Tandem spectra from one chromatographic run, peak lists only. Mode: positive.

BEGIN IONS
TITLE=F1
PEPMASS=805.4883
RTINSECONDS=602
163.1143 98
267.1240 191
313.1727 93
415.1730 999
416.1793 309
471.2382 663
472.2352 247
527.2961 803
528.3007 132
563.2296 220
563.2668 89
581.2426 121
583.3547 128
619.2917 103
END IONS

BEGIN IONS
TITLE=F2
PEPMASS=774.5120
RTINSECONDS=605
137.0609 119
216.0982 97
235.1267 77
239.0931 82
277.1336 74
321.2146 79
323.1459 69
334.1621 78
352.1694 76
399.1922 91
714.4756 109
718.4990 72
772.4944 268
774.5128 999
END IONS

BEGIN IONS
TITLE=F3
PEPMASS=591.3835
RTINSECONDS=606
177.0866 477
178.0873 165
181.0816 140
193.0475 162
194.1207 220
211.0620 291
213.0752 373
309.1281 165
310.1948 133
419.2354 208
479.2643 343
533.3774 132
589.4030 156
591.3867 999
END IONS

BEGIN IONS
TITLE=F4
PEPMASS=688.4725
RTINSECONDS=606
123.0427 313
179.0653 93
183.0645 97
251.0905 250
253.1046 168
255.1220 128
269.0906 120
279.1224 120
308.1469 114
309.1544 154
329.1545 107
545.4551 115
686.4564 265
688.4719 999
END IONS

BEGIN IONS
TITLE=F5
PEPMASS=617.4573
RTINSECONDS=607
123.0404 73
177.0864 999
181.0817 101
183.0599 176
193.1163 211
197.0800 97
265.1834 93
266.1752 86
281.1679 121
309.1989 115
337.2294 107
369.2480 74
615.4478 78
615.4962 91
END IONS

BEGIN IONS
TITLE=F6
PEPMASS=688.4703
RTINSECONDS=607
123.0400 111
137.0542 174
181.0834 150
205.0845 97
233.0851 100
251.0870 225
269.1012 234
305.1674 96
308.1468 253
325.1577 92
576.3470 168
628.4540 159
686.4565 153
688.4730 999
END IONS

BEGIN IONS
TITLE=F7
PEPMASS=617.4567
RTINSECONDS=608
123.0404 106
137.0547 73
177.0879 999
181.0827 96
193.0846 71
193.1179 256
195.0984 178
197.0736 107
221.1098 151
265.1713 376
279.1161 99
281.1707 122
309.1964 155
327.2021 87
END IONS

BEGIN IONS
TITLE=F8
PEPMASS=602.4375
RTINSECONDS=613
123.0426 176
161.0637 149
179.0717 222
197.0804 142
207.0661 279
225.0742 999
378.1885 140
433.2516 196
488.3003 138
490.3106 352
493.2718 145
545.3693 138
600.4208 218
602.4338 926
END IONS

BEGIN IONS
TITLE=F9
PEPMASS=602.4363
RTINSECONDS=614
161.0602 53
179.0717 66
197.0748 55
207.0687 90
209.0838 55
225.0748 424
279.1205 48
281.1449 56
378.1886 116
488.2965 120
490.3136 270
491.3145 106
600.4224 216
602.4405 999
END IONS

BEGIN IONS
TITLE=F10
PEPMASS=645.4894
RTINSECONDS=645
177.0870 999
178.0938 84
179.1023 108
181.0851 70
183.0600 97
193.1156 217
197.0764 70
237.1459 85
265.1730 175
298.1372 76
309.2013 287
329.1541 73
337.2368 125
643.5129 118
END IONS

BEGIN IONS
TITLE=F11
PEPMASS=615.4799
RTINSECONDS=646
177.0866 999
178.0905 66
179.0668 53
193.1200 414
197.0772 65
209.0822 85
255.1048 62
255.1327 59
267.1145 57
295.1454 61
309.1988 145
329.1527 73
337.2289 229
469.3462 73
END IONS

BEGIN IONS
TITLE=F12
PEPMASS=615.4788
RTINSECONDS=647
123.0423 78
137.0595 51
177.0887 999
178.0905 88
193.1193 539
194.1216 67
197.0759 51
237.1446 56
309.2018 133
329.1570 60
337.2333 259
338.2383 70
381.2627 68
469.3471 58
END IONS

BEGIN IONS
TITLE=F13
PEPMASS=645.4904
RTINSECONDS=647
95.0881 45
165.0515 48
165.0878 58
177.0880 999
178.0874 67
181.0825 44
193.1201 198
209.0762 74
237.1061 72
265.1754 135
281.1010 47
309.2008 201
319.2132 45
337.2308 218
END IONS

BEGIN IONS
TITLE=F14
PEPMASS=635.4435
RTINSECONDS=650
107.0848 88
181.0817 94
193.0792 88
209.0733 90
237.1078 99
277.1315 85
285.1237 107
327.1682 116
346.1435 85
365.1516 82
521.2938 102
524.3256 102
633.4268 607
635.4426 999
END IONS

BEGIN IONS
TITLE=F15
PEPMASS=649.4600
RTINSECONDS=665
137.0594 53
195.0603 55
209.0799 54
211.0625 57
213.0724 295
223.0944 61
255.1192 81
304.1468 66
477.3179 69
535.3221 136
537.3414 193
589.4456 156
647.4540 216
649.4612 999
END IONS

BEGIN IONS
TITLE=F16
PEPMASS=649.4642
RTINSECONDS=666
123.0809 63
169.0836 82
195.0623 106
195.0977 77
213.0747 609
286.1392 71
305.1708 58
423.1882 81
477.3250 95
535.3200 117
537.3352 134
589.4493 103
647.4408 223
649.4630 999
END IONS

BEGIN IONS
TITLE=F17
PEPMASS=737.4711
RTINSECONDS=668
124.0843 66
137.0539 81
197.0798 81
209.1232 109
210.0879 133
293.1306 74
295.1565 79
308.1469 134
313.1805 69
339.0958 74
339.1764 97
381.1952 98
439.1992 94
737.4735 999
END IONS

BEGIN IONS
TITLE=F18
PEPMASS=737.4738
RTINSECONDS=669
123.0445 66
181.0822 89
197.0764 58
251.1304 50
255.1178 85
270.1317 46
308.1465 115
311.1685 51
355.1516 50
385.1839 53
419.1589 56
423.2132 47
439.2330 46
737.4718 999
END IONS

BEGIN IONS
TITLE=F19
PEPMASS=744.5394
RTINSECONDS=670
123.0415 87
147.0391 74
209.0780 79
269.1013 116
308.1523 169
313.1235 72
321.1674 70
367.1812 120
385.1889 96
632.3984 71
684.5141 131
685.5244 89
742.5297 214
744.5428 999
END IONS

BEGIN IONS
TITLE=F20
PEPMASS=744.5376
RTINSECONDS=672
123.0408 187
137.0587 81
193.0801 70
195.0967 64
237.1063 120
255.1206 70
280.1540 85
283.1179 63
293.1762 72
329.1556 102
501.2548 80
684.5242 126
742.5139 149
744.5349 999
END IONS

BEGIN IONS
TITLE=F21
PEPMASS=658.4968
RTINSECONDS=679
123.0401 59
137.0541 65
163.0707 54
181.0771 57
197.0765 54
207.0930 56
225.0725 197
414.2211 58
432.2268 113
544.3542 83
545.3500 82
546.3729 175
656.4794 382
658.4904 999
END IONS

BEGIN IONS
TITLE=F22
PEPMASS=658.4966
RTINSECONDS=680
137.0573 101
179.0688 51
181.0857 77
209.0761 65
225.0762 178
226.0750 82
432.2213 64
434.2396 80
544.3600 168
545.3638 56
546.3698 232
547.3748 55
656.4813 281
658.4958 999
END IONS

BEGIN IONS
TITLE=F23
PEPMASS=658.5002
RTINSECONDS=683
123.0412 41
181.0819 40
209.0702 33
225.0710 99
255.1176 56
383.1537 32
416.2422 34
434.2429 67
544.3564 45
546.3754 238
547.3723 119
601.4362 39
656.4866 74
658.4985 999
END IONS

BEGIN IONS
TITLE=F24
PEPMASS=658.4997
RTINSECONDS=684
123.0421 66
137.0576 34
197.0777 43
209.0789 43
211.0979 48
225.0755 133
293.1331 42
295.1480 45
387.2026 34
434.2527 115
546.3738 249
547.3817 88
656.4848 42
658.4987 999
END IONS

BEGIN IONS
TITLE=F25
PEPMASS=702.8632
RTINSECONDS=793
137.0600 32
158.9649 168
184.0629 32
226.9501 999
227.9450 29
228.9518 60
268.9666 39
279.0565 29
348.9518 32
362.9255 116
421.1457 31
430.9068 72
431.9186 57
433.0190 33
END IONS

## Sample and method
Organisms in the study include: Homo sapiens, Bacteria
MS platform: Orbitrap Fusion
Preparation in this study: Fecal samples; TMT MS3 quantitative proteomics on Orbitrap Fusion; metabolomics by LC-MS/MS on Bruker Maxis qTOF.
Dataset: UC Severity Multiomics MSV000082094
Keywords: Ulcerative Colitis, Metaproteomics, Quantitative Proteomics
